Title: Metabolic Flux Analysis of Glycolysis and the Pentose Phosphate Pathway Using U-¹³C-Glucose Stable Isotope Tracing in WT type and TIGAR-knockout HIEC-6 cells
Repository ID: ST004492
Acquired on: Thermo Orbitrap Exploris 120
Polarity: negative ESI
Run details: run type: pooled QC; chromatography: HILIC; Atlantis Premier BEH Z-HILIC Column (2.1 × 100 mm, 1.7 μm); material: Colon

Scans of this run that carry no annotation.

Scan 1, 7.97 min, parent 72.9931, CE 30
mz INTENSITY
73.0295 100
73.1477 1

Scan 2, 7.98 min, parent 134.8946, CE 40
mz INTENSITY
66.0098 2
93.0206 1
99.9258 4
108.0315 1
134.8947 100

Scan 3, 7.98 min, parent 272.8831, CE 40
mz INTENSITY
116.9285 100
201.0715 10
202.0788 28
203.0870 27
254.8739 3
272.8831 27

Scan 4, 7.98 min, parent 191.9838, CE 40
mz INTENSITY
59.0138 100
132.9712 16
174.9007 8
176.9605 16

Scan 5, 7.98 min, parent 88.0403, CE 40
mz INTENSITY
56.9515 9
71.3766 10
73.1521 9
73.9661 10
80.5109 9
88.0404 100

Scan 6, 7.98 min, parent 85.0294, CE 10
mz INTENSITY
84.9512 11
84.9907 100
85.0043 64
85.0295 12

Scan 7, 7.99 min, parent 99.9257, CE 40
mz INTENSITY
99.9258 100

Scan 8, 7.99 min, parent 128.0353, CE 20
mz INTENSITY
85.0857 4
99.9943 6
128.0353 100

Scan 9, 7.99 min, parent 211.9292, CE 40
mz INTENSITY
59.0138 23
64.9705 12
152.9167 17
167.9276 31
169.9091 18
185.9400 26
187.9193 13
201.0710 29
202.0788 100
203.0869 94

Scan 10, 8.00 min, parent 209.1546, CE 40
mz INTENSITY
103.9854 3
201.0716 34
202.0788 100
203.0870 86
209.1551 30

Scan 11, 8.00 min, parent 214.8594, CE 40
mz INTENSITY
70.9142 4
78.9591 6
114.9342 9
116.9290 13
197.8570 32
201.0708 34
202.0788 100
203.0871 96
214.8594 19

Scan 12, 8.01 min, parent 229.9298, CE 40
mz INTENSITY
60.9308 3
173.8810 4
201.0710 35
202.0788 100
203.0873 94

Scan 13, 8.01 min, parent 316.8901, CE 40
mz INTENSITY
59.0139 22
116.9288 74
176.8952 5
194.9068 16
201.0717 43
202.0788 100
203.0872 94
229.1609 16
234.9766 7
298.8804 7

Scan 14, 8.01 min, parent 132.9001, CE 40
mz INTENSITY
66.0097 2
71.0140 3
97.9314 4
100.9338 2
109.0536 2
115.0037 6
115.9208 4
132.9002 100

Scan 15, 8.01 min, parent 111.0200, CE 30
mz INTENSITY
53.0959 15
58.5829 15
58.9799 12
65.6042 17
70.5268 15
83.3404 15
90.7940 16
111.0199 100

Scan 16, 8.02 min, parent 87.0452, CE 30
mz INTENSITY
82.6598 23
83.3843 25
87.0454 100

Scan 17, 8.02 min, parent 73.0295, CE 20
mz INTENSITY
57.0700 100
64.1310 96

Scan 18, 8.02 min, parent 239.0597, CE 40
mz INTENSITY
59.0139 36
74.9911 10
91.0223 9
115.9211 11
116.9288 21
194.9060 9
201.0713 29
202.0788 65
203.0868 66
223.0284 100

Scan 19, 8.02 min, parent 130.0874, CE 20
mz INTENSITY
56.2159 2
85.2868 2
108.7184 2
115.9371 2
130.0873 100

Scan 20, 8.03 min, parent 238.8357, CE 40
mz INTENSITY
59.0139 38
74.9911 14
91.0224 10
115.9209 19
116.9287 24
201.0713 29
202.0788 80
203.0870 75
223.0284 100
238.8362 21

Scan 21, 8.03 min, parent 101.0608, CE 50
mz INTENSITY
100.9261 16
100.9462 65
101.0252 5
101.0609 100

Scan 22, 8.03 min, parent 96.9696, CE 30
mz INTENSITY
78.9591 100
96.9696 70

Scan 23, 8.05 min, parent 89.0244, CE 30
mz INTENSITY
71.8410 6
72.4356 4
89.0245 100

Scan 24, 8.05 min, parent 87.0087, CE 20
mz INTENSITY
50.2008 94
87.0091 100

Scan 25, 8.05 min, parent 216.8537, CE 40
mz INTENSITY
59.0139 29
99.9263 4
116.9288 75
174.9932 10
199.8514 100
201.0717 13
202.0788 38
203.0870 34
216.8542 71

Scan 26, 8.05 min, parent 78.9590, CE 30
mz INTENSITY
78.9189 35
78.9591 100
79.0177 8

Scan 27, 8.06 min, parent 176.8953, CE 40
mz INTENSITY
59.0143 8
76.9704 27
159.8926 19
176.8956 100

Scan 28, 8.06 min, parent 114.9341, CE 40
mz INTENSITY
71.0138 1
84.9388 1
97.9314 22
99.9259 2
114.9342 100

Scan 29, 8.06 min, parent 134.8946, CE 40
mz INTENSITY
66.0097 2
93.0207 1
99.9258 5
108.0314 1
134.8947 100

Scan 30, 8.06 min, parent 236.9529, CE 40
mz INTENSITY
59.0139 82
60.0173 5
99.9263 4
116.9287 100
133.9685 4
162.9159 4
177.9593 4
201.0715 8
202.0788 24
203.0869 21

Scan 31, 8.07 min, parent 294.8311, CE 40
mz INTENSITY
53.0630 3
116.9288 23
176.8954 11
194.9064 10
201.0718 35
202.0788 97
203.0869 100
259.8185 19
276.8206 77
294.8316 18

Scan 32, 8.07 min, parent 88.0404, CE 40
mz INTENSITY
54.4446 10
54.9969 10
62.0527 8
88.0404 100

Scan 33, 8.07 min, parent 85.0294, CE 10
mz INTENSITY
77.0126 20
85.0295 100

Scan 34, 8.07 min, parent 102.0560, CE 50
mz INTENSITY
50.9787 89
57.4673 100
59.0936 100

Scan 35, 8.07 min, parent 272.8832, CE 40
mz INTENSITY
116.9285 100
201.0712 12
202.0788 33
203.0870 35
254.8719 4
272.8831 27

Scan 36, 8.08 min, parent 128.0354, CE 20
mz INTENSITY
99.9945 10
128.0354 100

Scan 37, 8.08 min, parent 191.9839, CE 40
mz INTENSITY
59.0140 100
132.9710 13
174.9012 12
176.9603 10

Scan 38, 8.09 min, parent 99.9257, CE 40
mz INTENSITY
59.5275 2
81.3521 2
99.9258 100

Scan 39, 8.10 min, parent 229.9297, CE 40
mz INTENSITY
118.9259 3
201.0718 31
202.0788 100
203.0870 92

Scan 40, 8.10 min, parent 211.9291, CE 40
mz INTENSITY
59.0139 22
63.9625 9
64.9704 14
152.9154 16
167.9277 26
169.9087 18
185.9400 24
201.0713 38
202.0788 100
203.0868 93

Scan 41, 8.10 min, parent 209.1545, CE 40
mz INTENSITY
99.9258 5
121.0952 4
134.8952 3
201.0716 44
202.0788 100
203.0871 100
209.1550 24

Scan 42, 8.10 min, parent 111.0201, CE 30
mz INTENSITY
59.9494 18
87.9259 20
111.0204 100

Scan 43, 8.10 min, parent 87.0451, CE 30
mz INTENSITY
52.1297 19
62.4300 21
75.5676 18
87.0451 100

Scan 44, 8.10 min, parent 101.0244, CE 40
mz INTENSITY
68.5943 100
73.5543 89

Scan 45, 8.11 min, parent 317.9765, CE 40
mz INTENSITY
59.0139 18
116.9284 8
117.9296 5
191.9852 3
201.0715 37
202.0788 99
202.9777 4
203.0871 100
235.9749 9

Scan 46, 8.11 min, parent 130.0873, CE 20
mz INTENSITY
53.0360 2
130.0874 100

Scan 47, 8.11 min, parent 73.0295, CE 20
mz INTENSITY
53.2008 100
58.6977 94
59.6577 98
70.7520 86

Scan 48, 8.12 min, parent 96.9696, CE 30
mz INTENSITY
78.9591 100
96.9696 59

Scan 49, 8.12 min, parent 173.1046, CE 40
mz INTENSITY
76.9702 5
131.0827 10
154.9476 100

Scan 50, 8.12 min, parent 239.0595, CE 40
mz INTENSITY
59.0138 31
74.9909 7
91.0223 8
115.9209 12
116.9285 20
194.9060 8
201.0708 29
202.0788 93
203.0867 77
223.0282 100

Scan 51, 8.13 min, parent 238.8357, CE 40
mz INTENSITY
59.0139 32
74.9910 7
91.0222 8
115.9205 13
116.9289 23
201.0719 31
202.0788 92
203.0871 87
223.0287 100
238.8362 20

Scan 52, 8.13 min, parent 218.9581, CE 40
mz INTENSITY
100.9337 8
115.9554 10
159.9457 10
162.9162 27
177.9034 7
178.9113 8
201.0720 33
201.8506 18
202.0788 100
203.0867 94

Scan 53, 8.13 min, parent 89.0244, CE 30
mz INTENSITY
74.3645 4
86.4086 4
86.9562 4
89.0245 100

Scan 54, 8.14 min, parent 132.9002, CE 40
mz INTENSITY
65.0139 2
66.0100 3
71.0140 3
97.9317 6
115.0039 6
115.9211 3
132.9004 100

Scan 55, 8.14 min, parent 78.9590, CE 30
mz INTENSITY
58.7517 4
78.9591 100

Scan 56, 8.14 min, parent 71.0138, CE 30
mz INTENSITY
71.0140 100

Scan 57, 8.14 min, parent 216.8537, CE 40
mz INTENSITY
59.0138 29
99.9260 5
116.9286 72
174.9922 7
199.8510 100
201.0716 14
202.0788 43
203.0866 41
216.8537 68

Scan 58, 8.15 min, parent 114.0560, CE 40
mz INTENSITY
53.2695 14
61.8658 16
88.2696 15
97.9314 73
114.0560 100

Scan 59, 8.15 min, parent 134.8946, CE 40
mz INTENSITY
66.0098 2
93.0206 1
99.9257 4
108.0316 1
134.8947 100

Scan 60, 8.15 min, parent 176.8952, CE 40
mz INTENSITY
59.0139 11
76.9702 27
86.0591 8
94.9808 8
116.9286 11
151.1248 8
159.8920 18
176.8953 100

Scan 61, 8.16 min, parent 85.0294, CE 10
mz INTENSITY
84.9511 18
84.9907 100
85.0043 69
85.0296 13

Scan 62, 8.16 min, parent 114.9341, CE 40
mz INTENSITY
97.9314 20
99.9259 1
114.9342 100

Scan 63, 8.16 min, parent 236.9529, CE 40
mz INTENSITY
59.0139 81
60.0175 5
100.9339 3
116.9286 100
133.9686 4
162.9166 4
201.0713 12
202.0788 31
203.0870 30

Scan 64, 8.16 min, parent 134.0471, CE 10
mz INTENSITY
107.0238 4
134.0473 100

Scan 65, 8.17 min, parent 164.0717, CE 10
mz INTENSITY
147.0454 47
164.0723 100

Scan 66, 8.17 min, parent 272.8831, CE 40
mz INTENSITY
116.9286 100
201.0719 17
202.0788 48
203.0869 43
254.8737 3
272.8836 22

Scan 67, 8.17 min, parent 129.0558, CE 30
mz INTENSITY
84.9211 44
129.0562 100

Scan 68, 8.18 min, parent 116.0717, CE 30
mz INTENSITY
99.9258 100
116.0716 32

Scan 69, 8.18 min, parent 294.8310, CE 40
mz INTENSITY
116.9289 31
176.8967 12
194.9056 9
201.0712 36
202.0788 100
203.0869 100
244.8315 5
259.8188 13
276.8208 85
294.8318 18

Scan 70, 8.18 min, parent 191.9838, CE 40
mz INTENSITY
59.0140 100
132.9710 18
145.8965 7
176.9601 9

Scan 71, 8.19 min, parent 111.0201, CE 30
mz INTENSITY
68.0256 15
68.6539 12
75.7707 12
111.0202 100

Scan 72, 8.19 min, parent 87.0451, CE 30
mz INTENSITY
55.8331 26
77.1094 26
87.0453 100

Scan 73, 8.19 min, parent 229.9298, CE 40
mz INTENSITY
111.0642 4
201.0715 40
202.0788 100
203.0867 100

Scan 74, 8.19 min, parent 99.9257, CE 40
mz INTENSITY
99.9259 100

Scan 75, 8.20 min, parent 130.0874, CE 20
mz INTENSITY
50.0117 2
116.3316 2
130.0876 100

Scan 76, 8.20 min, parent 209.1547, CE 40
mz INTENSITY
99.9255 6
115.1327 4
201.0718 29
202.0788 100
203.0867 95
209.1548 26

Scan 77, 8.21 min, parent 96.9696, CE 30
mz INTENSITY
78.9591 100
96.9696 61

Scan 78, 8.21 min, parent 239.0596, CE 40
mz INTENSITY
59.0139 31
74.9909 7
91.0222 11
115.9209 9
116.9285 24
194.9061 7
201.0716 21
202.0788 61
203.0869 58
223.0284 100

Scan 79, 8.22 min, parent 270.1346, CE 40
mz INTENSITY
138.0692 7
201.0712 31
202.0788 100
203.0870 92
270.1365 7

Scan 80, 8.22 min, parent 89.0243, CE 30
mz INTENSITY
57.4790 4
75.3110 4
89.0244 100

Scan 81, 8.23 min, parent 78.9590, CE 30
mz INTENSITY
57.2572 5
66.4955 5
78.9590 100

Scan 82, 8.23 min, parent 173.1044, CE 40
mz INTENSITY
76.9703 5
131.0837 8
154.9476 100

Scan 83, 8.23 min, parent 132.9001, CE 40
mz INTENSITY
66.0099 3
97.9311 4
104.9686 2
114.9222 2
115.0039 5
115.9196 3
132.9002 100

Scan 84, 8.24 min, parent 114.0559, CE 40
mz INTENSITY
52.3977 17
60.2168 19
67.9834 17
97.9313 92
107.8126 19
114.0564 100

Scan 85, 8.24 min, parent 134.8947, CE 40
mz INTENSITY
66.0097 2
93.0207 1
99.9258 4
108.0316 1
134.8947 100

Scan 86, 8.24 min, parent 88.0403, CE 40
mz INTENSITY
52.3196 9
55.3342 11
88.0406 100

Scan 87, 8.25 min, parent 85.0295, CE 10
mz INTENSITY
57.9934 17
85.0296 100

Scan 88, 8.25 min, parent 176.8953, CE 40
mz INTENSITY
64.0140 7
76.9705 23
116.9292 10
159.8925 21
176.8950 100

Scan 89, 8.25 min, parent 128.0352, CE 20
mz INTENSITY
56.4826 4
59.6749 4
69.5794 3
87.2521 3
95.7992 4
99.9944 8
104.4528 5
105.7178 4
124.6134 3
128.0355 100

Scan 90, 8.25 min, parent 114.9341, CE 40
mz INTENSITY
84.9387 1
97.9313 20
99.9257 2
114.9340 100

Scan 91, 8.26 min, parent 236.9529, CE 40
mz INTENSITY
59.0138 82
60.0171 6
89.9788 3
116.9285 100
133.9689 3
162.9166 4
177.9580 4
201.0713 8
202.0788 20
203.0864 20

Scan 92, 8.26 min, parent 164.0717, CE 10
mz INTENSITY
67.0095 29
70.9666 33
164.0723 100

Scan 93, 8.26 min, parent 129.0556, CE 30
mz INTENSITY
128.8709 49
129.0396 51
129.0563 100
129.0927 68

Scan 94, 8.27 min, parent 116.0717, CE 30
mz INTENSITY
99.9259 100
116.0717 30

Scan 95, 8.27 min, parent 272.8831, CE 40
mz INTENSITY
116.9286 100
201.0716 12
202.0788 37
203.0873 33
236.8630 3
254.8741 3
272.8833 22

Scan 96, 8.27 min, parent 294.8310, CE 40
mz INTENSITY
116.9285 26
176.8962 16
194.9058 13
201.0715 34
202.0788 100
203.0869 98
244.8331 6
259.8186 22
276.8209 84
294.8310 19

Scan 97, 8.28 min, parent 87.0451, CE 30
mz INTENSITY
55.5279 15
87.0452 100

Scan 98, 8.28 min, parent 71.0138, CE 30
mz INTENSITY
60.2161 48
71.0139 100

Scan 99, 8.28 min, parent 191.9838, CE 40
mz INTENSITY
52.4091 9
52.4770 9
59.0139 100
62.7890 10
69.4131 9
101.1428 10
115.7487 9
132.9711 18
135.1986 9
176.9598 13

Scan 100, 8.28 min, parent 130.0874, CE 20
mz INTENSITY
51.9071 3
58.1203 3
67.2085 3
72.8250 2
82.2679 2
117.3026 2
130.0873 100
